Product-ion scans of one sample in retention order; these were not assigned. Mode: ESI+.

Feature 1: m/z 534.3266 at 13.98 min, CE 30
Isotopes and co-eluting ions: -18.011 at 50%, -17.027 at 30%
[59.060 90]  [76.008 59]  [88.112 100]  [315.059 56]

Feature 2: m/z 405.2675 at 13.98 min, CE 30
[59.060 100]  [88.112 37]  [110.991 35]  [230.951 38]  [273.758 32]  [306.710 35]

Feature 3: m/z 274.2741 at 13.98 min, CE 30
[68.899 13]  [193.122 28]  [239.128 20]  [274.274 100]

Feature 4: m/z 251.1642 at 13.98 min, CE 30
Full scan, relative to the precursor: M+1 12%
[50.240 100]  [53.464 90]  [62.653 86]  [78.122 93]  [82.656 78]

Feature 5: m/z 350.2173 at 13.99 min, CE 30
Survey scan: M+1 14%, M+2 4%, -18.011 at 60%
[55.700 92]  [61.762 100]  [76.198 86]

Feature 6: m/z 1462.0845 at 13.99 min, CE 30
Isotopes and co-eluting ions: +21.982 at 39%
[197.852 8]  [265.253 8]  [577.521 90]  [603.536 100]  [604.539 14]  [737.559 6]  [940.453 7]

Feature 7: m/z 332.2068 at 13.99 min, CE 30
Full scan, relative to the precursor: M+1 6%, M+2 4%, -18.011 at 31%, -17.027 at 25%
[88.112 100]  [96.208 51]  [169.085 68]  [320.010 40]

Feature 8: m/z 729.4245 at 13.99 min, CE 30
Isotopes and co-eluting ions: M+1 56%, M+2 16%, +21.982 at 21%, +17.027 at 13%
[263.059 4]  [285.173 4]  [303.181 6]  [427.252 100]  [428.258 5]

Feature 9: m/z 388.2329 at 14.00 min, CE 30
[88.112 100]  [188.127 16]  [213.981 14]  [284.837 14]

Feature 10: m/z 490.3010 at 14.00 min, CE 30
[59.060 46]  [81.796 25]  [88.112 100]  [163.001 26]

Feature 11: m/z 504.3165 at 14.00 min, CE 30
[59.060 55]  [88.112 100]  [178.837 31]  [473.176 31]

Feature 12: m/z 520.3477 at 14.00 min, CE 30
[88.112 100]  [100.867 47]  [102.128 55]  [396.998 42]

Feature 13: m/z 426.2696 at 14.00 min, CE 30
[88.112 100]  [121.020 57]  [352.947 51]  [386.270 51]

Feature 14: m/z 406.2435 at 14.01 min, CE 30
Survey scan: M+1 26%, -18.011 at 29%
[88.112 100]  [88.674 42]  [97.065 54]  [194.695 42]  [199.196 43]

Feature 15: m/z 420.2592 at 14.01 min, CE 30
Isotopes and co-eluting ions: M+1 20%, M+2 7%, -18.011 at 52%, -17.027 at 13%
[59.060 100]  [66.815 40]  [69.231 41]  [76.897 36]  [95.475 39]  [99.044 51]  [107.161 38]  [140.478 42]

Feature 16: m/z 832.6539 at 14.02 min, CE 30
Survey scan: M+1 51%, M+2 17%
[176.200 7]  [184.073 100]  [309.893 6]  [354.271 6]

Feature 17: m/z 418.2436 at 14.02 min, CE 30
[74.096 62]  [78.026 34]  [88.112 100]  [129.133 39]  [135.916 41]  [275.955 34]

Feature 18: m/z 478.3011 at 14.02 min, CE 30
[59.060 12]  [88.112 100]  [139.894 8]  [397.453 10]

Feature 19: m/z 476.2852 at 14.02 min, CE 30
[56.923 46]  [57.969 40]  [59.060 74]  [88.112 100]  [441.678 41]

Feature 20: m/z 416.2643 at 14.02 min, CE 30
[59.060 36]  [74.097 36]  [88.112 100]  [109.882 35]  [291.001 35]  [361.438 38]

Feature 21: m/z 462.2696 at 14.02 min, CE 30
[59.060 52]  [88.112 100]  [100.113 36]  [102.128 63]  [104.968 31]  [123.080 37]

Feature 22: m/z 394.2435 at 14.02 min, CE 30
[50.236 61]  [88.111 98]  [195.124 100]

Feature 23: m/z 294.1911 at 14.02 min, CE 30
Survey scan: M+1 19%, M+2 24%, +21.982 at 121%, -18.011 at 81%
[67.618 100]  [103.757 98]  [103.907 80]  [114.432 87]

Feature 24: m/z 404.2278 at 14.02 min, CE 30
[56.974 25]  [88.112 100]  [88.953 24]  [110.107 32]  [159.143 26]

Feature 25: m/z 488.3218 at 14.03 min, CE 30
[59.060 45]  [79.949 43]  [88.112 100]  [99.043 34]  [102.127 32]  [280.326 30]  [295.901 34]  [406.874 36]  [428.284 33]

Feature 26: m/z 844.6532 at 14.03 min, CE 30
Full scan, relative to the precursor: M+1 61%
[184.073 100]  [786.598 5]

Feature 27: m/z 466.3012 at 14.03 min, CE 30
[113.969 81]  [138.118 94]  [151.167 100]  [308.277 92]  [312.145 81]  [324.091 89]

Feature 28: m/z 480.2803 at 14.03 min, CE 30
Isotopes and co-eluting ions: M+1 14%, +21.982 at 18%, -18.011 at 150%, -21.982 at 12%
[83.262 54]  [83.285 50]  [88.112 100]  [258.313 53]  [378.515 67]

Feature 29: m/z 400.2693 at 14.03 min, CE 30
[59.060 68]  [88.112 100]  [102.128 89]  [165.036 40]  [165.928 47]  [205.785 46]

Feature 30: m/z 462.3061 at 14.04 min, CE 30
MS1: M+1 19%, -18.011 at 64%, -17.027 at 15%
[88.112 100]  [102.128 64]  [200.768 53]  [248.169 47]  [438.133 50]

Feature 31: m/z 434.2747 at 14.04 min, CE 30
[59.060 86]  [69.596 58]  [76.185 55]  [88.112 100]  [104.652 51]  [112.709 61]  [122.629 56]  [124.482 57]  [185.341 49]  [204.493 51]

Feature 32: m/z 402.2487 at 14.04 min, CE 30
[58.918 36]  [59.061 78]  [88.112 100]  [102.128 45]  [106.960 37]  [300.970 41]

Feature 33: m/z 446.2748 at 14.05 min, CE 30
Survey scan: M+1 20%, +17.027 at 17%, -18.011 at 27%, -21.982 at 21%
[88.112 100]  [95.122 25]  [120.093 25]  [171.223 26]  [173.013 28]  [292.685 31]  [302.170 27]

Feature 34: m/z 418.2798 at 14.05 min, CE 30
[59.060 100]  [61.010 47]  [88.112 64]  [102.128 49]  [119.861 43]  [207.091 44]

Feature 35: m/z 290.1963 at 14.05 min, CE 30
[101.060 39]  [129.154 27]  [169.086 100]

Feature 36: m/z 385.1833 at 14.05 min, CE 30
[88.112 100]  [97.064 63]  [109.065 62]  [123.042 55]  [146.994 43]  [179.103 47]

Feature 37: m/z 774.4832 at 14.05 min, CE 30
[184.073 100]

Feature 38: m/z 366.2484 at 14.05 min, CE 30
[102.078 100]  [215.199 97]  [284.296 100]

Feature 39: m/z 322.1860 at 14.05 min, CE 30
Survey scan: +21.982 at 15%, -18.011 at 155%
[62.090 88]  [81.003 80]  [212.846 95]  [249.962 79]  [262.742 93]  [279.967 93]  [317.833 100]

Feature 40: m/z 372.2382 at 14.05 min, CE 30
[51.652 24]  [65.348 20]  [76.023 21]  [88.112 100]  [107.487 20]  [160.222 25]

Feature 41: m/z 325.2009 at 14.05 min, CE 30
[57.808 67]  [69.572 78]  [79.146 68]  [121.101 100]

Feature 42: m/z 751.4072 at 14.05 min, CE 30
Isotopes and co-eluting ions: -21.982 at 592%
[88.112 48]  [146.048 9]  [146.982 18]  [184.074 22]  [359.259 13]  [549.062 12]  [751.404 100]

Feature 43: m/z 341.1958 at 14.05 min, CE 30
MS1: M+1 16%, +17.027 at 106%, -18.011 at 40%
[53.279 87]  [56.349 87]  [65.615 87]  [88.186 90]  [108.118 88]  [140.322 84]  [140.335 100]

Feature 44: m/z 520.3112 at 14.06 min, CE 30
[59.060 100]  [97.064 66]  [102.127 63]  [122.965 66]  [145.006 73]

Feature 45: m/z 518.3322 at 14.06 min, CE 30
[59.060 100]  [88.112 78]  [89.995 61]  [102.128 100]  [228.831 64]

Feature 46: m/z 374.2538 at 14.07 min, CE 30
[65.272 59]  [88.112 100]  [103.551 54]  [107.394 57]  [111.368 61]  [171.585 60]  [226.935 65]

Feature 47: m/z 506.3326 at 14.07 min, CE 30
[69.306 47]  [82.380 48]  [88.112 100]  [91.823 46]

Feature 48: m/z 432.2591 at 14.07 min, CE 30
[59.061 38]  [88.112 100]  [114.004 25]  [132.892 28]  [159.066 36]

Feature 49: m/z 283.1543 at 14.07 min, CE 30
[52.948 100]  [66.880 97]  [88.518 96]  [177.900 98]

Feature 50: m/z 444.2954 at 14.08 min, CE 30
[88.112 100]  [98.854 50]  [196.967 48]  [290.768 55]  [342.717 61]  [417.924 77]

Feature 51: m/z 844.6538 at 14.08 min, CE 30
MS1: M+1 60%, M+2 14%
[146.982 7]  [184.073 100]  [185.077 18]  [324.298 6]  [576.198 5]  [663.533 7]  [788.606 6]

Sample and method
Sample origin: Caenorhabditis elegans
Acquired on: Thermo Orbitrap ID-X Tribrid
Material: whole worms (day 1 adults)
Medium: NGM plates with OP50, 51 mM NaCl
Time: day 1 adult
Genotype: osm-8(dr170) mutant
Method: positive mode lipidomics, C18
Sample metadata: sample source: C.Elegans tissue
Data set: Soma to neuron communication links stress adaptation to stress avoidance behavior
